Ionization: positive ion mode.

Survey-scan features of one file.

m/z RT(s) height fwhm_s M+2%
463.151 330 8.1e0 3 -
112.955 331 1.6e1 3 -
495.131 331 1.8e1 5 -
759.203 331 1.8e1 4 -
746.200 331 1.5e1 3 -
201.007 332 1.6e1 4 -
182.982 334 2.4e1 4 -
201.003 334 1.9e1 5 -
595.296 334 1.8e1 3 -
111.517 334 1.1e1 7 -
114.971 335 1.4e1 4 -
139.963 335 7.1e0 7 -
143.955 336 1.3e1 3 -
208.946 337 8.1e0 3 -
201.013 338 1.5e1 4 -
186.960 338 4.9e1 4 -
155.000 338 2.7e1 8 -
102.092 338 1.9e1 3 -
112.956 338 1.5e1 8 -
112.016 339 2.5e1 23 -
139.982 340 1.7e1 4 -
303.884 340 7.1e0 6 -
142.963 340 1.5e1 6 -
145.923 340 1.0e1 6 -
159.967 341 1.5e1 2 -
111.983 343 2.9e1 7 -
671.199 343 1.2e1 5 -
877.239 343 7.1e0 4 -
145.929 344 1.1e1 6 -
772.222 345 2.9e1 4 -
159.963 346 1.6e1 6 -
330.084 346 7.1e0 4 -
186.956 347 4.5e1 27 -
184.986 347 7.2e0 4 -
158.004 348 1.6e1 6 -
117.964 348 7.1e0 4 -
579.126 348 4.8e1 3 -
201.002 348 1.8e1 6 -
236.935 348 9.1e0 4 -
111.516 350 8.7e0 5 -
139.977 351 1.5e1 4 -
186.960 351 3.9e1 3 -
169.982 352 1.9e1 2 -
158.007 352 1.5e1 4 -
241.889 353 1.1e1 5 -
121.028 354 1.7e1 2 -
102.091 355 2.7e1 52 -
1209.360 355 1.1e1 3 -
115.963 356 2.2e1 6 -
110.018 357 2.6e1 40 -
111.522 357 1.1e1 4 -
110.518 357 8.1e0 4 -
186.957 358 3.9e1 9 -
159.965 358 1.7e1 3 -
143.963 358 1.2e1 7 -
111.982 358 2.5e1 14 -
142.959 358 1.4e1 12 -
111.984 359 1.8e1 4 -
158.001 360 1.2e1 5 -
114.965 360 1.0e1 5 -
201.005 361 1.7e1 3 -
117.958 361 1.3e1 5 -
139.988 361 1.3e1 9 -
154.995 361 3.6e1 6 -
701.200 361 9.7e0 4 -
700.177 363 3.4e1 4 -
201.010 363 1.9e1 6 -
659.186 364 3.5e1 5 -
1048.111 364 8.9e0 5 -
112.014 364 3.2e1 36 -
114.970 364 1.4e1 7 -
139.021 365 6.6e0 4 -
111.517 365 1.0e1 6 -
112.514 366 8.1e0 4 -
159.964 366 1.6e1 5 -
236.942 366 1.1e1 5 -
112.960 367 1.5e1 6 -
890.843 368 8.1e0 4 -
154.996 368 3.0e1 6 -
669.173 369 1.2e1 3 -
169.978 370 1.8e1 7 -
159.969 370 1.5e1 4 -
157.999 370 1.3e1 5 -
1704.756 370 6.7e0 4 -
171.995 371 1.5e1 8 -
154.958 371 6.9e0 6 -
139.990 372 1.8e1 7 -
114.972 373 1.3e1 6 -
342.308 373 7.7e0 4 -
479.136 373 8.8e0 3 -
1461.192 374 7.1e0 5 -
100.508 374 2.2e1 44 -
158.002 375 1.8e1 3 -
659.181 375 1.3e1 5 -
236.943 375 9.3e0 4 -
201.006 375 2.2e1 5 -
185.985 375 1.3e1 18 -
316.163 375 6.9e0 5 -
171.991 376 1.2e1 3 -
154.995 376 3.1e1 3 -
184.986 376 8.1e0 4 -
689.195 377 4.8e1 4 -
143.959 377 1.1e1 6 -
258.885 377 9.1e0 5 -
113.010 377 7.1e0 4 -
149.952 377 7.1e0 6 -
714.293 379 2.5e1 4 -
157.998 380 1.1e1 4 -
145.924 380 1.9e1 7 -
140.993 380 9.1e0 5 -
241.885 380 6.7e0 4 -
112.015 381 3.5e1 13 -
112.516 381 9.0e0 2 -
111.516 381 8.4e0 3 -
130.000 381 7.1e0 7 -
159.969 382 1.1e1 4 -
182.983 382 2.3e1 7 -
139.988 382 2.0e1 3 -
169.978 383 1.9e1 4 -
764.222 384 1.5e1 3 -
158.007 384 1.3e1 4 -
154.995 384 3.2e1 8 -
111.982 384 2.8e1 20 -
556.151 384 2.1e1 3 -
547.280 385 2.8e1 3 -
548.292 385 1.1e1 2 -
1704.825 385 9.1e0 4 -
158.000 385 1.2e1 3 -
137.984 385 8.1e0 5 -
111.984 386 3.0e1 5 -
195.137 387 8.8e0 3 -
143.957 387 1.2e1 7 -
126.959 387 9.2e0 4 -
156.967 388 1.5e1 6 -
115.965 388 2.7e1 18 -
112.017 389 2.8e1 3 -
169.979 389 1.1e1 3 -
112.013 391 3.6e1 11 -
139.989 391 1.8e1 4 -
111.518 392 1.2e1 8 -
112.518 392 7.1e0 4 -
114.970 393 1.6e1 4 -
186.960 394 4.5e1 5 -
156.970 395 1.4e1 6 -
171.990 396 1.6e1 5 -
100.507 396 2.0e1 14 -
159.960 397 1.2e1 4 -
171.985 397 1.5e1 3 -
158.001 397 1.5e1 7 -
549.304 398 3.8e1 4 -
137.963 399 8.1e0 5 -
201.006 401 3.1e1 6 -
102.091 401 2.9e1 3 -
169.976 401 1.5e1 6 -
142.963 401 1.0e1 7 -
165.990 402 8.1e0 4 -
126.961 403 1.0e1 3 -
102.011 404 7.8e0 5 -
138.978 404 7.3e0 4 -
186.956 404 5.2e1 27 -
143.956 404 1.5e1 6 -
100.016 405 7.1e0 6 -
102.090 407 2.5e1 3 -
303.885 408 9.1e0 4 -
139.962 408 9.0e0 3 -
100.010 408 7.1e0 6 -
115.963 409 2.2e1 11 -
159.965 409 1.6e1 4 -
137.989 409 9.1e0 5 -
131.966 409 8.1e0 4 -
112.958 410 2.1e1 4 -
169.974 410 2.1e1 4 -
111.516 410 1.0e1 5 -
145.935 410 1.8e1 5 -
165.984 410 7.1e0 6 -
155.000 411 3.2e1 6 -
102.093 411 2.2e1 9 -
157.998 411 1.4e1 4 -
112.513 411 8.0e0 3 -
182.985 412 2.9e1 7 -
102.014 412 8.1e0 6 -
158.003 412 1.3e1 7 -
110.017 413 3.2e1 43 -
140.999 414 7.0e0 6 -
139.990 415 2.2e1 7 -
171.995 415 1.1e1 7 -
149.951 416 7.8e0 5 -
102.014 416 7.1e0 4 -
100.507 417 2.0e1 12 -
185.986 418 1.6e1 8 -
201.007 419 2.4e1 16 -
140.961 419 6.2e0 6 -
111.984 420 3.4e1 10 -
600.303 420 8.1e0 3 -
557.162 420 1.8e1 4 -
140.991 420 7.1e0 4 -
497.146 421 2.9e1 3 -
184.982 421 1.6e1 5 -
149.954 421 1.2e1 3 -
117.962 422 1.4e1 2 -
100.013 422 7.1e0 6 -
112.514 423 8.0e0 3 -
114.968 423 1.7e1 4 -
100.510 423 1.6e1 6 -
139.985 424 2.5e1 5 -
714.073 425 1.5e1 3 -
155.978 425 8.4e0 5 -
113.014 425 8.1e0 7 -
112.958 425 1.6e1 5 -
100.506 426 2.4e1 5 -
102.090 427 2.1e1 8 -
114.972 427 1.4e1 7 -
158.001 427 1.3e1 6 -
117.958 427 7.1e0 4 -
140.992 428 1.1e1 5 -
301.070 429 4.2e1 5 -
100.009 429 7.1e0 5 -
102.014 429 8.1e0 6 -
385.153 430 4.2e1 5 -
149.133 430 4.0e1 3 -
159.118 430 2.4e1 4 -
235.174 430 1.6e1 4 -
163.036 430 8.0e0 4 -
497.146 432 3.6e1 4 -
182.983 432 2.7e1 9 -
154.998 432 2.4e1 4 -
241.887 432 1.6e1 9 -
331.086 433 1.2e1 3 -
158.004 434 1.4e1 2 -
143.956 434 1.7e1 8 -
145.929 434 1.1e1 3 -
154.991 435 3.3e1 8 -
139.984 435 2.2e1 4 -
184.979 435 1.3e1 6 -
143.961 436 1.4e1 4 -
165.984 437 8.1e0 6 -
111.521 438 1.3e1 10 -
115.967 438 1.9e1 3 -
258.884 438 1.2e1 5 -
159.963 439 1.7e1 5 -
529.159 439 1.0e1 4 -
171.994 440 1.7e1 4 -
139.023 440 7.1e0 4 -
113.015 442 7.2e0 7 -
185.982 442 1.7e1 6 -
236.938 445 9.1e0 5 -
114.970 446 1.4e1 4 -
184.984 447 1.5e1 5 -
275.882 447 1.1e1 6 -
169.981 448 1.8e1 5 -
111.517 449 1.8e1 17 -
208.940 449 8.1e0 5 -
140.955 449 7.1e0 7 -
115.966 450 2.6e1 7 -
117.939 450 1.2e1 5 -
117.960 450 1.5e1 6 -
279.091 450 9.1e0 5 -
323.077 451 3.0e1 5 -
165.128 451 3.9e1 4 -
182.980 451 2.7e1 5 -
115.963 451 2.0e1 7 -
285.062 451 1.5e1 2 -
211.128 451 1.1e1 4 -
147.117 452 2.7e1 4 -
169.973 452 2.1e1 5 -
258.884 452 1.5e1 4 -
115.966 453 2.1e1 4 -
241.880 453 1.9e1 4 -
143.958 453 1.3e1 5 -
139.952 453 7.1e0 4 -
114.968 454 1.2e1 6 -
213.147 455 3.4e1 4 -
267.062 455 3.3e1 5 -
362.293 455 2.4e1 5 -
177.128 455 2.2e1 5 -
467.278 455 1.2e1 6 -
296.231 455 4.4e1 3 -
145.924 455 1.3e1 8 -
387.170 456 5.2e1 5 -
717.398 456 4.4e1 5 -
159.117 456 2.7e1 5 -
612.295 456 1.0e1 3 -
259.205 456 1.0e1 4 -
253.071 456 9.6e0 4 -
768.332 456 9.2e0 4 -
133.103 456 2.2e1 4 -
184.981 456 1.2e1 8 -
112.961 457 1.4e1 10 -
117.961 457 8.1e0 6 -
185.988 457 1.0e1 8 -
114.969 458 1.2e1 3 -
186.955 459 5.1e1 4 -
142.962 460 1.1e1 5 -
113.012 460 9.1e0 4 -
154.996 460 3.7e1 7 -
111.982 461 2.5e1 11 -
105.069 461 1.9e1 3 -
135.118 461 1.5e1 4 -
119.087 461 2.9e1 3 -
484.241 461 2.4e1 4 -
133.098 461 1.9e1 5 -
268.079 462 3.3e1 5 -
137.131 462 2.2e1 3 -
487.230 462 1.2e1 3 -
139.988 462 2.6e1 5 -
201.008 462 2.2e1 11 -
369.000 462 1.1e1 4 -
117.958 464 1.3e1 3 -
138.992 464 6.4e0 4 -
241.885 464 2.1e1 8 -
184.973 465 1.7e1 6 -
145.930 465 1.9e1 6 -
158.002 465 1.3e1 4 -
126.959 465 7.1e0 5 -
102.092 466 1.9e1 8 -
171.993 466 1.9e1 7 -
241.881 466 1.7e1 3 -
115.965 467 2.8e1 6 -
182.987 467 2.6e1 7 -
258.896 468 1.3e1 4 -
165.982 468 7.1e0 6 -
467.265 469 1.4e1 3 -
186.956 470 4.9e1 11 -
243.887 470 7.1e0 6 -
111.518 470 1.5e1 10 -
145.969 471 9.1e0 4 -
137.992 471 6.8e0 6 -
149.956 471 9.1e0 4 -
139.988 472 2.1e1 6 -
102.088 472 1.9e1 5 -
102.012 472 6.8e0 7 -
111.981 472 2.5e1 7 -
201.001 473 2.5e1 3 -
102.092 473 2.9e1 5 -
154.998 474 3.4e1 18 -
682.286 474 1.1e1 6 -
115.965 475 2.7e1 13 -
236.938 475 7.1e0 3 -
531.294 476 3.1e1 5 -
113.014 476 1.2e1 21 -
114.973 476 1.3e1 6 -
117.955 476 1.1e1 5 -
208.950 476 7.1e0 6 -
147.969 477 1.0e1 4 -
299.240 477 1.9e1 6 -
511.264 477 1.1e1 4 -
186.958 478 4.9e1 4 -
201.006 478 2.3e1 8 -
283.241 478 1.7e1 7 -
449.263 478 9.1e0 4 -
273.221 478 7.1e0 4 -
529.288 478 7.1e0 4 -
171.991 478 1.7e1 5 -
513.270 479 9.1e0 2 -
258.888 479 1.6e1 4 -
100.510 480 2.4e1 6 -
112.521 481 9.1e0 6 -
243.885 481 7.1e0 3 -
112.962 482 1.9e1 5 -
467.275 483 2.0e1 8 -
102.093 483 2.7e1 7 -
115.970 485 2.2e1 5 -
467.267 485 1.2e1 3 -
137.996 485 7.1e0 4 -
185.988 486 1.1e1 8 -
114.974 486 1.1e1 5 -
449.267 487 1.6e1 9 -
110.018 487 3.6e1 26 -
184.991 487 1.4e1 5 -
303.885 488 1.4e1 9 -
112.518 488 1.0e1 4 -
241.887 488 3.1e1 8 -
113.016 489 1.0e1 6 -
140.997 490 9.1e0 5 -
313.277 490 1.2e1 5 -
126.956 490 6.3e0 6 -
114.973 493 1.1e1 6 -
154.993 493 4.1e1 5 -
115.966 494 2.9e1 14 -
143.959 494 1.9e1 9 -
169.978 494 1.9e1 7 -
158.005 494 1.5e1 12 -
147.968 494 8.1e0 9 -
163.988 494 7.0e0 3 -
126.959 495 9.1e0 8 -
101.067 495 7.1e0 4 -
111.983 496 3.2e1 16 -
201.009 496 2.9e1 15 -
165.994 496 1.1e1 5 -
228.200 496 2.6e1 5 -
102.092 496 2.1e1 11 -
140.989 496 9.1e0 8 -
137.967 496 7.1e0 4 -
110.520 497 1.2e1 4 -
110.017 497 3.0e1 12 -
111.519 497 2.1e1 15 -
258.886 497 1.8e1 9 -
112.958 497 1.6e1 7 -
449.264 498 1.3e1 10 -
112.519 498 1.1e1 7 -
